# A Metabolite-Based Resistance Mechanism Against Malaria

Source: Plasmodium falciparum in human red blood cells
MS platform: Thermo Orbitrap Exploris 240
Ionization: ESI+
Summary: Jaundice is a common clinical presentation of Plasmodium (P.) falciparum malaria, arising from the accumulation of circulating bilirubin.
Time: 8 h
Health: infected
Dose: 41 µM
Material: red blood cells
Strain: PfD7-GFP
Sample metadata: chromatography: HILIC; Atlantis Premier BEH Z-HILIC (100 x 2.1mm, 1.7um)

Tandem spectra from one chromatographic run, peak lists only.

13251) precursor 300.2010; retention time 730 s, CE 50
BEGIN PEAKS
65.2187(84)
67.2045(87)
68.5263(89)
89.0596(91)
101.5462(96)
119.9876(97)
186.6288(100)
END PEAKS

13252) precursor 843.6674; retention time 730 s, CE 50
BEGIN PEAKS
110.0714(100)
120.0811(33)
279.8680(37)
507.1272(34)
686.8304(42)
END PEAKS

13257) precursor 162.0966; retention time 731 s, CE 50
BEGIN PEAKS
86.0658(3)
87.0737(11)
98.0614(6)
100.0770(8)
115.0879(100)
162.0967(14)
END PEAKS

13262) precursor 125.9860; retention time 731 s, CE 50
BEGIN PEAKS
46.4523(41)
84.9599(100)
108.0443(98)
END PEAKS

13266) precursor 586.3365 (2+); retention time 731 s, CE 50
BEGIN PEAKS
124.0541(82)
170.1399(98)
356.1499(84)
358.2622(86)
872.4994(100)
END PEAKS

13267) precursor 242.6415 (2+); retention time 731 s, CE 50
BEGIN PEAKS
54.4993(11)
55.0347(11)
58.0651(72)
62.9236(11)
67.0542(16)
70.0654(12)
74.0240(16)
84.0808(100)
85.0845(15)
88.0391(64)
98.0784(13)
99.3798(11)
134.0445(18)
153.6126(29)
240.1718(46)
242.6416(16)
306.2175(30)
369.2453(15)
END PEAKS

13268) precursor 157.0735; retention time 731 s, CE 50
BEGIN PEAKS
42.9663(2)
83.0606(3)
84.0636(12)
94.0482(8)
96.0640(6)
110.0713(24)
111.0751(100)
END PEAKS

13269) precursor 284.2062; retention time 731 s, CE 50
BEGIN PEAKS
51.1405(100)
57.1938(92)
150.9930(96)
END PEAKS

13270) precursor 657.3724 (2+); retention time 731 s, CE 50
BEGIN PEAKS
174.1824(86)
383.4372(90)
716.8622(100)
726.2093(81)
880.7516(87)
END PEAKS

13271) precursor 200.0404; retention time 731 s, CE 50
BEGIN PEAKS
49.5923(56)
52.3202(50)
53.1874(57)
55.9644(50)
111.6538(58)
112.2866(60)
173.6194(65)
182.7183(58)
200.0411(100)
END PEAKS

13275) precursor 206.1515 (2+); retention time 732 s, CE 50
BEGIN PEAKS
58.0651(28)
60.0808(9)
70.0651(14)
84.0806(26)
110.7783(5)
118.1015(6)
150.8699(5)
184.1557(6)
206.1517(100)
209.2773(5)
209.3021(6)
241.1560(10)
343.0932(6)
END PEAKS

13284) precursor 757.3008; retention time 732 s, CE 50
BEGIN PEAKS
84.0809(59)
110.0715(100)
179.7828(39)
264.9796(41)
484.7428(39)
517.8513(48)
733.8142(41)
END PEAKS

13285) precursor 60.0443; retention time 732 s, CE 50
BEGIN PEAKS
42.0338(2)
43.0178(34)
45.9152(1)
60.0443(100)
END PEAKS

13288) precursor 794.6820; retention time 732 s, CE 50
BEGIN PEAKS
112.0381(100)
383.6286(91)
END PEAKS

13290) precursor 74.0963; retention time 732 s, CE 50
BEGIN PEAKS
46.0650(10)
74.0964(100)
END PEAKS

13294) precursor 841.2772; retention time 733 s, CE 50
BEGIN PEAKS
654.3461(100)
END PEAKS

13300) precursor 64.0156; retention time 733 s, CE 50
BEGIN PEAKS
44.4582(81)
57.1537(80)
60.6352(100)
61.2935(92)
END PEAKS

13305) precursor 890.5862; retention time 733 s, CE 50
BEGIN PEAKS
630.2153(100)
END PEAKS

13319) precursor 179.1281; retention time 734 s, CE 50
BEGIN PEAKS
50.3963(74)
52.5160(76)
122.7190(73)
125.4578(74)
126.6103(100)
127.9966(68)
162.9532(74)
166.0878(73)
END PEAKS

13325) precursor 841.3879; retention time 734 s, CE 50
BEGIN PEAKS
767.4393(100)
805.4433(94)
END PEAKS

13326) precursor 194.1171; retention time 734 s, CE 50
BEGIN PEAKS
58.0651(28)
107.0493(20)
135.0441(100)
187.8450(9)
194.1177(45)
END PEAKS

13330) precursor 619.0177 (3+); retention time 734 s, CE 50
BEGIN PEAKS
221.4966(100)
372.2041(88)
END PEAKS

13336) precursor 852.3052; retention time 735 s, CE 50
BEGIN PEAKS
95.9459(49)
110.0714(100)
129.1020(59)
164.9334(50)
485.5056(72)
743.8987(64)
END PEAKS

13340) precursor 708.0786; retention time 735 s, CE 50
BEGIN PEAKS
84.0712(43)
124.9375(51)
222.9142(100)
471.9973(53)
END PEAKS

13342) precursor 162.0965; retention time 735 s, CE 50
BEGIN PEAKS
86.0658(3)
87.0737(11)
98.0614(7)
100.0770(8)
115.0880(100)
162.0968(16)
END PEAKS

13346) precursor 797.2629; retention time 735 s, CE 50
BEGIN PEAKS
796.2297(76)
796.3955(70)
958.4986(66)
5266.6562(100)
END PEAKS

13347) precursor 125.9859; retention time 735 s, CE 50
BEGIN PEAKS
83.0389(24)
84.9600(26)
85.0136(28)
108.0445(100)
END PEAKS

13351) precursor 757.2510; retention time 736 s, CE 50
BEGIN PEAKS
84.0809(69)
86.0962(38)
110.0714(100)
120.0810(41)
666.8182(35)
END PEAKS

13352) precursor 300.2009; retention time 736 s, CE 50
BEGIN PEAKS
91.2923(100)
103.5244(89)
105.0111(78)
120.6405(77)
END PEAKS

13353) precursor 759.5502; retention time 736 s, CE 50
BEGIN PEAKS
110.0714(100)
306.7775(42)
339.9507(37)
END PEAKS

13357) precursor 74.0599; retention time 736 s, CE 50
BEGIN PEAKS
46.0651(100)
74.0601(7)
END PEAKS

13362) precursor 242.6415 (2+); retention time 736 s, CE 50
BEGIN PEAKS
58.0651(66)
67.0544(16)
70.0290(12)
74.0238(19)
84.0807(100)
85.0648(12)
88.0390(68)
116.0340(14)
134.0447(26)
153.6127(20)
185.1285(26)
195.1131(15)
195.1486(11)
240.1707(43)
242.6417(16)
306.2189(32)
351.2399(12)
369.2510(20)
END PEAKS

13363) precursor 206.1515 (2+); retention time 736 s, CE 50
BEGIN PEAKS
53.3272(8)
58.0650(37)
60.0807(13)
60.9481(8)
70.0652(14)
84.0807(41)
84.3187(8)
94.1464(7)
124.0581(8)
138.0925(10)
146.1192(8)
187.6251(8)
206.1520(100)
228.4369(9)
277.4307(8)
END PEAKS

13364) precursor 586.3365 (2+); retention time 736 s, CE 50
BEGIN PEAKS
129.1019(87)
141.1035(57)
185.1649(100)
201.2148(45)
222.9139(57)
280.7836(50)
339.3210(51)
628.1930(47)
872.4786(67)
END PEAKS

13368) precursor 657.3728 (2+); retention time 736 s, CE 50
BEGIN PEAKS
192.3313(77)
421.4191(80)
733.3055(86)
788.6934(100)
END PEAKS

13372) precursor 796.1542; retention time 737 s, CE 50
BEGIN PEAKS
85.8722(79)
138.2518(100)
185.9301(98)
228.4187(96)
END PEAKS

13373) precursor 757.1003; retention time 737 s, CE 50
BEGIN PEAKS
84.0807(100)
110.0713(90)
120.0805(61)
143.0088(64)
240.1521(62)
445.8821(59)
502.0789(65)
END PEAKS

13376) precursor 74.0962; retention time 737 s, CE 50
BEGIN PEAKS
46.0650(11)
74.0964(100)
END PEAKS

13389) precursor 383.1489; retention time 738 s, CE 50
BEGIN PEAKS
103.1215(58)
108.0552(95)
127.0325(100)
280.0850(97)
END PEAKS

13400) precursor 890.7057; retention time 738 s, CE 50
BEGIN PEAKS
767.4520(100)
820.4701(58)
END PEAKS

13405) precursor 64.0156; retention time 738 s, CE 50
BEGIN PEAKS
40.8813(100)
43.4055(95)
END PEAKS

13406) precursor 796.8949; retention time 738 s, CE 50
BEGIN PEAKS
721.1432(100)
END PEAKS

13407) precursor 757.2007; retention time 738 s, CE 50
BEGIN PEAKS
84.0808(59)
86.0963(53)
110.0715(100)
212.0670(38)
458.3668(34)
547.2178(32)
END PEAKS

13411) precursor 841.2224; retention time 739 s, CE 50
BEGIN PEAKS
654.3614(100)
743.9521(86)
END PEAKS

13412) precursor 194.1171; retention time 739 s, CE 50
BEGIN PEAKS
58.0652(27)
101.0160(9)
107.0492(31)
135.0439(100)
194.1175(56)
END PEAKS

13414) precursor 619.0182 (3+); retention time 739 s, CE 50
BEGIN PEAKS
152.9533(56)
153.1651(56)
185.1658(100)
210.0933(57)
569.1188(59)
1065.7223(67)
END PEAKS

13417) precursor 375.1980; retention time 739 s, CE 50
BEGIN PEAKS
55.0862(61)
56.9447(65)
70.0651(97)
129.0693(58)
375.1987(100)
END PEAKS

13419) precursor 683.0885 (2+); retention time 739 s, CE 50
BEGIN PEAKS
194.4452(93)
236.7018(100)
470.1700(87)
1106.5403(97)
END PEAKS

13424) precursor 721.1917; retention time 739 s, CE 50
BEGIN PEAKS
290.9557(91)
391.3898(46)
404.9953(50)
434.4664(42)
484.9540(100)
599.7487(40)
END PEAKS

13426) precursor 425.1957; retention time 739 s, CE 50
BEGIN PEAKS
219.0707(100)
235.0643(54)
278.1436(71)
325.1180(49)
END PEAKS

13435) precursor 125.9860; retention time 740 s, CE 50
BEGIN PEAKS
40.0240(40)
46.2628(33)
46.3729(34)
50.8340(31)
51.2940(33)
58.2979(33)
82.6264(32)
108.0446(100)
END PEAKS

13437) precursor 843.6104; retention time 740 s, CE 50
BEGIN PEAKS
110.0710(100)
129.1024(34)
302.3505(22)
505.4877(21)
END PEAKS

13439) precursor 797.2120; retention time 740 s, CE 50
BEGIN PEAKS
750.7186(100)
END PEAKS

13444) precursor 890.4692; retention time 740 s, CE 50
BEGIN PEAKS
423.5878(73)
449.8706(100)
452.8745(76)
455.6610(97)
488.1081(90)
491.5009(72)
515.9539(88)
526.1858(80)
538.2628(88)
554.3349(83)
568.7642(75)
639.8241(78)
644.6732(93)
719.9075(72)
766.8235(78)
836.3773(91)
850.3353(92)
853.6624(79)
END PEAKS

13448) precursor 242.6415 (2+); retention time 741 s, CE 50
BEGIN PEAKS
58.0650(60)
67.0543(24)
74.0235(20)
84.0807(100)
88.0391(62)
98.0785(13)
116.0349(7)
128.1073(15)
134.0449(24)
153.6120(22)
185.1282(37)
195.1489(11)
197.6437(8)
240.1708(50)
242.6417(29)
306.2180(34)
351.2377(21)
369.2494(23)
END PEAKS

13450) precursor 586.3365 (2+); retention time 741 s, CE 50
BEGIN PEAKS
129.1025(81)
141.1025(24)
147.1134(34)
157.0966(37)
185.1648(100)
213.1604(46)
222.2666(26)
226.1194(32)
268.2146(23)
390.8353(24)
436.7461(86)
480.2579(42)
483.3547(29)
526.7843(26)
775.4323(59)
872.4843(43)
986.7832(28)
1169.7539(26)
END PEAKS

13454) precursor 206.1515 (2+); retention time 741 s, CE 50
BEGIN PEAKS
51.8350(12)
53.4048(11)
58.0652(25)
70.0651(23)
73.1858(11)
84.0809(35)
130.9388(10)
206.1522(100)
241.1547(16)
333.8712(12)
END PEAKS

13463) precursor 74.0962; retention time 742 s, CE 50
BEGIN PEAKS
46.0650(11)
74.0964(100)
END PEAKS

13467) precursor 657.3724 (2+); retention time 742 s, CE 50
BEGIN PEAKS
151.0915(86)
192.5981(89)
210.3630(92)
246.2845(89)
269.4232(91)
273.2787(85)
331.0087(84)
396.8018(86)
424.9152(94)
544.4747(86)
562.0477(100)
580.1593(92)
655.7742(96)
715.4165(91)
819.7164(93)
835.6786(95)
1090.1974(88)
1201.9221(92)
END PEAKS

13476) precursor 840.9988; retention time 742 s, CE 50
BEGIN PEAKS
780.9725(100)
END PEAKS
